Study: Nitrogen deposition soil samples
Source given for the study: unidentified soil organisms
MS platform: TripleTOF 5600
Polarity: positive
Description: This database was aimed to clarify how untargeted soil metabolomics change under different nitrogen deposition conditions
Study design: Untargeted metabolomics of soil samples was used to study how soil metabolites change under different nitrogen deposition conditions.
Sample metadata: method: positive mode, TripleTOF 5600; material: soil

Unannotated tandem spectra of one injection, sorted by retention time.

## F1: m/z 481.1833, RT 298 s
102.043 2
137.023 4
161.060 2
312.094 22
344.119 12
481.177 100

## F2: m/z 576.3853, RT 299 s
110.072 8
164.116 6
209.142 6
227.173 9
350.220 10
449.328 7
463.296 7
463.313 7
548.395 15
576.382 100

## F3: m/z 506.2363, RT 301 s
135.079 26
136.048 11
148.051 16
151.072 24
179.071 52
195.032 12
207.063 62
209.081 11
337.107 100
369.136 36

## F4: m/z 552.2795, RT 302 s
100.113 6
167.070 10
178.087 8
217.083 6
368.140 15
383.148 100
485.214 17
517.284 13

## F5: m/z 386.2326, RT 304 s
163.061 10
176.067 12
191.056 8
206.080 98
386.229 100

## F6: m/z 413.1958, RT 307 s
102.130 5
151.072 6
195.066 5
255.056 6
313.123 6
349.190 22
353.120 17
395.130 9
396.266 7
413.190 100

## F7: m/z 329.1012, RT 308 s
98.984 100
107.083 6
122.106 4
145.100 12
297.084 17
314.080 17
329.100 44

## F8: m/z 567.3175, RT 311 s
72.083 4
86.101 6
161.061 1
296.197 16
437.258 4
437.273 13
537.265 7
550.345 9
567.315 100

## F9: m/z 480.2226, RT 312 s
130.045 5
161.063 9
162.069 29
205.059 13
279.064 19
297.078 100
329.106 50

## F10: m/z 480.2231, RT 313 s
162.070 19
183.047 7
205.048 23
210.062 6
297.074 100
325.164 5
329.101 28

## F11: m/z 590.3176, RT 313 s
233.191 6
251.150 6
251.201 100
269.212 32
286.239 7
304.248 30
364.237 6
477.318 6
562.401 7
590.316 9

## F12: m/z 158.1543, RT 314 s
41.043 36
46.031 54
57.071 25
102.091 67
158.152 100

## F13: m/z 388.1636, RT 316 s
73.048 10
191.071 10
266.998 13
289.156 31
307.155 100
325.135 10
325.161 31
325.175 44
355.068 9
371.220 14

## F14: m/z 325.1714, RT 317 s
110.976 9
289.146 44
307.156 100
325.173 37

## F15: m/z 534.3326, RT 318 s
157.092 6
173.080 7
221.046 7
323.127 21
351.091 31
368.124 13
383.152 100
485.214 31
517.219 11
534.338 11

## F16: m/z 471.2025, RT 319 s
215.077 16
249.089 17
291.106 27
305.085 26
318.094 11
319.090 17
319.104 31
337.112 45
351.120 100
425.129 13

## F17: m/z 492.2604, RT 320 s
119.047 28
137.058 37
161.061 36
179.072 30
187.075 52
193.085 61
291.099 34
309.109 100
323.123 87
341.140 71

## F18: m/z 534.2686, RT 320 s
229.092 8
277.180 7
323.140 6
337.104 12
351.086 11
368.132 21
383.148 100
481.287 6
485.215 28
534.276 21

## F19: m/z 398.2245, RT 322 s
168.070 5
248.139 9
255.123 4
316.182 12
316.191 11
316.223 10
332.190 25
334.209 100
352.216 5
380.180 5

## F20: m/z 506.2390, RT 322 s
147.043 5
161.058 6
162.066 7
213.059 5
231.063 37
305.078 6
323.096 100
337.110 18
355.119 55
355.131 15

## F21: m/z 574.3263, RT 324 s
86.100 6
209.126 7
376.268 15
398.235 8
398.246 7
444.258 4
543.808 6
552.344 4
565.822 14
574.323 100

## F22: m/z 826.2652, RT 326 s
260.007 28
338.038 15
406.068 13
410.077 16
440.093 36
442.112 16
458.107 12
586.146 17
706.208 29
826.270 100

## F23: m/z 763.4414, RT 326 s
105.070 6
376.222 10
376.262 100
377.157 34
377.264 57
387.160 9
387.182 12
398.232 5
409.158 17
409.171 17

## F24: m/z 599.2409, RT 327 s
105.070 51
166.037 32
226.068 36
286.098 100
346.124 86
377.083 12
406.149 53
406.657 12
425.126 40
497.136 12

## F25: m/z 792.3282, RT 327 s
105.070 40
106.074 16
121.065 14
387.182 54
388.184 100
389.186 100
404.204 12
405.211 24
406.154 18
406.211 17

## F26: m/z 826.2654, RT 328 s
105.070 15
338.045 15
387.176 19
417.132 16
440.098 35
441.105 14
458.107 18
586.143 17
706.175 22
826.266 100

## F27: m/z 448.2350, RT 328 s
69.035 10
83.053 7
93.073 16
105.070 100
121.065 40
147.063 10
267.118 11
387.184 30

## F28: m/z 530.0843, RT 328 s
80.051 100
105.071 50
143.952 23
144.083 30
169.967 34
203.939 27
217.984 33
247.004 35
260.017 40
471.132 68

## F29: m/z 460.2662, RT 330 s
43.021 5
74.098 100
79.054 17
93.070 5
105.069 26
121.069 20
387.172 20
460.262 22

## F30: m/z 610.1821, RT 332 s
73.049 9
147.066 7
221.085 25
266.999 22
281.050 24
355.071 100
371.108 10
400.977 7
400.999 7
610.185 37
